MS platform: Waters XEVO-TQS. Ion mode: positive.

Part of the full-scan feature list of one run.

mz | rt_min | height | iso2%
165.217 | 20.64 | 5.1e6 | -
195.045 | 20.64 | 4.9e6 | -
314.165 | 20.69 | 6.1e6 | -
165.986 | 20.74 | 6.3e6 | -
166.242 | 20.74 | 5.7e6 | -
122.332 | 20.74 | 4.8e6 | -
313.013 | 20.79 | 5.7e6 | -
146.207 | 20.79 | 5.1e6 | -
123.868 | 20.85 | 1.6e7 | -
122.268 | 20.85 | 9.2e6 | -
123.548 | 20.85 | 7.2e6 | -
313.973 | 20.85 | 6.3e6 | -
312.436 | 20.85 | 6.1e6 | -
193.125 | 20.95 | 4.9e6 | -
81.046 | 20.95 | 4.7e6 | -
226.153 | 21.01 | 1.3e7 | -
242.731 | 21.01 | 7.3e6 | -
185.124 | 21.01 | 5.5e6 | -
146.143 | 21.01 | 5.1e6 | -
243.115 | 21.06 | 8.8e6 | -
121.628 | 21.06 | 6.2e6 | -
210.087 | 21.06 | 6.2e6 | -
312.884 | 21.06 | 5.3e6 | -
209.895 | 21.06 | 5.3e6 | -
124.060 | 21.11 | 1.8e7 | -
201.318 | 21.11 | 5.1e6 | -
212.199 | 21.11 | 4.9e6 | -
124.124 | 21.16 | 1.8e7 | -
145.759 | 21.16 | 6.1e6 | -
224.041 | 21.16 | 4.8e6 | -
210.151 | 21.22 | 4.9e6 | -
314.037 | 21.22 | 4.8e6 | -
242.923 | 21.27 | 7.3e6 | -
364.091 | 21.27 | 4.8e6 | -
146.527 | 21.32 | 6.3e6 | -
194.917 | 21.32 | 5.8e6 | -
145.887 | 21.32 | 5.7e6 | -
253.037 | 21.32 | 5.1e6 | -
81.175 | 21.32 | 4.8e6 | -
212.071 | 21.37 | 5.6e6 | -
147.231 | 21.37 | 4.8e6 | -
102.169 | 21.43 | 7.6e6 | -
60.116 | 21.43 | 5.6e6 | -
149.663 | 21.48 | 7.4e6 | -
139.294 | 21.48 | 5.3e6 | -
101.849 | 21.53 | 6.0e6 | -
97.625 | 21.53 | 4.7e6 | -
333.431 | 21.59 | 6.2e6 | -
363.899 | 21.59 | 5.4e6 | -
166.178 | 21.64 | 6.7e6 | -
212.007 | 21.64 | 5.1e6 | -
313.141 | 21.64 | 4.9e6 | -
124.380 | 21.69 | 6.3e6 | -
206.951 | 21.69 | 5.8e6 | -
58.900 | 21.69 | 5.3e6 | -
196.005 | 21.69 | 4.8e6 | -
303.987 | 21.74 | 6.9e6 | -
175.139 | 21.74 | 5.3e6 | -
252.653 | 21.74 | 5.3e6 | -
228.970 | 21.74 | 5.2e6 | -
313.077 | 21.74 | 4.9e6 | -
121.692 | 21.80 | 8.3e6 | -
209.959 | 21.80 | 6.0e6 | -
312.949 | 21.80 | 5.7e6 | -
184.676 | 21.80 | 5.4e6 | -
145.631 | 21.80 | 5.0e6 | -
206.823 | 21.80 | 4.8e6 | -
165.921 | 21.85 | 7.3e6 | -
185.188 | 21.85 | 5.3e6 | -
165.601 | 21.90 | 6.8e6 | -
101.657 | 21.90 | 6.6e6 | -
174.755 | 21.90 | 5.4e6 | -
166.242 | 21.95 | 5.5e6 | -
186.852 | 21.95 | 5.0e6 | -
207.143 | 22.01 | 5.4e6 | -
209.895 | 22.01 | 4.8e6 | -
332.663 | 22.06 | 6.4e6 | -
146.015 | 22.06 | 5.7e6 | -
209.831 | 22.06 | 5.7e6 | -
165.153 | 22.11 | 7.4e6 | -
102.233 | 22.11 | 6.0e6 | -
164.641 | 22.11 | 5.8e6 | -
90.648 | 22.11 | 5.1e6 | -
81.303 | 22.17 | 8.5e6 | -
145.695 | 22.17 | 6.1e6 | -
136.286 | 22.17 | 6.0e6 | -
146.207 | 22.17 | 5.3e6 | -
253.165 | 22.17 | 5.1e6 | -
310.196 | 22.17 | 4.9e6 | -
211.943 | 22.22 | 5.9e6 | -
211.751 | 22.22 | 4.8e6 | -
98.201 | 22.27 | 7.0e6 | -
216.680 | 22.27 | 4.8e6 | -
165.793 | 22.32 | 7.4e6 | -
331.639 | 22.32 | 5.1e6 | -
184.676 | 22.32 | 4.9e6 | -
183.332 | 22.38 | 4.7e6 | -
102.041 | 22.43 | 9.2e6 | -
101.913 | 22.43 | 8.2e6 | -
344.825 | 22.43 | 5.5e6 | -
